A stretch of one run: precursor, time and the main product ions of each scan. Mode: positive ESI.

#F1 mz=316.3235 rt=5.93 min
STRONG (20-100%) | 98.9959, 102.0910, 106.0885, 120.0843, 134.9398, 149.0679, 151.9072, 159.9914, 161.9078, 162.9350, 170.9366, 172.9539, 180.9513, 188.9707, 192.9695, 199.9374, 211.1035, 214.9231, 225.8780, 228.9151, 230.9323, 233.0499, 240.9019, 244.9280, 245.9725, 247.1206, 252.9317, 264.9305, 273.9104, 281.0479, 281.9193, 283.8977, 293.9205, 298.3166, 299.3190, 316.3259

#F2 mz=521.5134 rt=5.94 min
STRONG (20-100%) | 122.0002, 164.0102, 173.0236, 184.0998, 196.0365, 260.0457, 264.2378, 304.9959, 323.2191, 337.2739, 338.2752, 340.2986, 345.9204, 351.2749, 364.8315, 384.8819, 386.4297, 388.4745, 391.4811, 392.8724, 392.9474, 421.8655, 425.0025, 429.7917, 437.1977, 442.4836, 451.4977, 460.8231, 474.8300, 481.2341, 482.2375, 501.1133, 502.7987, 503.2227, 507.2264, 519.5367

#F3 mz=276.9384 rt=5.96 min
STRONG (20-100%) | 88.9535, 98.9732, 102.9938, 105.0704, 109.1028, 116.0235, 118.9204, 123.0422, 124.9926, 134.9410, 151.0102, 151.0524, 152.9540, 158.9359, 161.0151, 162.9528, 178.1326, 184.9000, 187.9106, 195.0235, 196.9432, 198.9593, 200.9320, 200.9546, 203.9211, 205.9364, 207.0202, 212.9302, 216.8824, 216.9375, 236.9826, 240.9424, 241.9440, 252.9285, 268.8647, 269.0801

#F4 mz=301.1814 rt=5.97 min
STRONG (20-100%) | 95.0866, 108.0886, 109.1007, 111.1138, 118.9209, 124.9992, 136.9369, 162.9426, 171.9138, 179.0235, 184.0323, 184.2051, 186.1225, 192.9579, 193.0580, 194.9846, 200.9251, 203.9193, 212.9184, 214.8735, 223.0632, 228.9241, 230.9310, 232.9283, 234.9388, 237.8842, 238.8705, 248.9216, 254.2885, 255.2872, 260.9129, 266.2918, 272.8903, 281.0645, 283.9044, 284.2996

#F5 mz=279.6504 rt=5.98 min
STRONG (20-100%) | 112.9894, 125.0008, 166.0619, 180.9572, 181.0280, 184.0747, 240.1033
MEDIUM (5-20%) | 70.9366, 113.9959, 124.9659, 129.0184, 135.0748, 140.0291, 147.1062, 151.0116, 151.1502, 152.0594, 154.9368, 162.9449, 163.9476, 185.0719, 192.9604, 193.9577, 195.9028, 204.0728, 210.8983, 210.9713, 222.9532, 223.0721, 224.0779, 231.0952, 238.9382, 250.1116, 261.9072, 268.8843, 273.9269

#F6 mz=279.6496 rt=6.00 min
STRONG (20-100%) | 104.1067, 125.0004, 180.9589, 181.0278, 184.0748, 193.9506, 210.9696, 240.1039
MEDIUM (5-20%) | 97.9708, 110.9754, 112.9921, 124.9570, 131.0016, 134.9432, 135.0807, 136.9343, 154.9418, 158.0412, 162.0141, 162.9484, 166.0653, 172.9487, 185.0785, 192.9059, 192.9585, 195.9418, 209.0468, 211.0977, 217.9036, 221.0909, 222.0211, 228.9855, 230.9351, 230.9945, 236.0980, 245.0277

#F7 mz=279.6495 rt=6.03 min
STRONG (20-100%) | 97.9945, 104.1057, 112.9909, 119.0854, 121.0677, 122.0728, 135.0808, 145.0328, 151.1576, 152.9540, 154.9379, 163.0189, 169.0605, 172.9696, 175.1489, 179.1087, 184.0749, 192.9059, 198.9649, 200.0415, 214.9160, 222.9295, 228.9858, 234.9648, 236.0857, 236.9547, 236.9846, 239.9360, 240.1036, 244.0318, 244.9374, 255.0759, 257.9382, 259.1093, 260.0489, 260.9129

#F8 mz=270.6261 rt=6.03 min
STRONG (20-100%) | 117.9998, 130.0332, 135.0833, 136.9294, 154.9430, 169.0528, 192.9559, 211.9777, 230.9332, 231.9483, 251.1308, 260.9193
MEDIUM (5-20%) | 106.0068, 112.9888, 119.0137, 135.0369, 138.9338, 140.9585, 170.9601, 177.0213, 178.0556, 180.9459, 188.9155, 194.9846, 196.9041, 199.0126, 199.0631, 205.0605, 210.9723, 211.0586, 214.9611, 219.0773, 232.0544, 246.9036, 251.0929, 252.2674

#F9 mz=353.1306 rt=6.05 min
STRONG (20-100%) | 119.8554, 147.1013, 149.0800, 151.1502, 160.0317, 175.0963, 187.0631, 188.9679, 189.0877, 190.9590, 199.0997, 203.0916, 215.0939, 230.9249, 231.1276, 232.9287, 248.9396, 256.0041, 258.0020, 260.9166, 267.9192, 268.0853, 273.9170, 276.8928, 288.0406, 295.1296, 302.9071, 305.0029, 309.8988, 312.9161, 321.1651, 325.1003, 327.1030, 329.8941, 330.8836, 348.1820

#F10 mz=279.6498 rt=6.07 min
STRONG (20-100%) | 104.1077, 112.9933, 125.0004, 136.9325, 162.9475, 184.0750, 210.9693
MEDIUM (5-20%) | 95.0847, 107.0833, 109.1090, 130.0286, 131.0033, 135.0820, 135.9241, 154.9450, 158.0398, 159.0483, 163.0186, 167.0450, 180.9589, 181.0258, 185.0797, 192.9575, 208.0036, 223.9290, 226.0170, 228.9794, 231.9331, 237.9456, 240.1013, 250.1106, 259.1093, 259.9686

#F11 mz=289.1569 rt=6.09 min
STRONG (20-100%) | 104.1049, 105.0684, 107.0853, 112.9896, 118.9235, 120.0952, 125.9400, 127.9649, 131.0040, 135.0114, 136.9341, 139.0323, 154.9393, 160.9242, 162.9516, 177.0283, 179.0661, 180.9581, 186.9216, 188.9187, 193.0469, 193.1299, 193.9079, 201.0561, 202.0592, 205.0805, 211.9751, 214.9435, 218.0446, 221.9470, 224.0571, 227.9646, 228.9784, 237.9947, 239.9282, 244.9467

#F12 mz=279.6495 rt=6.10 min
STRONG (20-100%) | 104.1092, 112.9925, 162.9479, 163.0172, 184.0740, 192.9589
MEDIUM (5-20%) | 98.9860, 105.0738, 105.1135, 124.9970, 131.0016, 139.0323, 141.0365, 147.0796, 147.1158, 149.0169, 154.9443, 158.0339, 167.9187, 180.9563, 193.9688, 196.9097, 213.9235, 219.9236, 226.0186, 228.0322, 228.9844, 230.9310, 236.9843, 240.0983, 241.1129, 253.9360, 256.0622, 258.0405, 271.1178, 273.0316

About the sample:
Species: Homo sapiens
MS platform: maXis
Preparation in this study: Sputum extracted sequentially with ethyl acetate then methanol, dried and redissolved in methanol. Bruker maXis qTOF, water/acetonitrile gradient with 0.1% formic acid, 840 s run, positive ion data-dependent MS/MS.
Sample: material: sputum; clinical group: cystic fibrosis; extract: ethyl acetate then methanol; method: Bruker maXis qTOF, positive mode, LC-MS/MS
Title: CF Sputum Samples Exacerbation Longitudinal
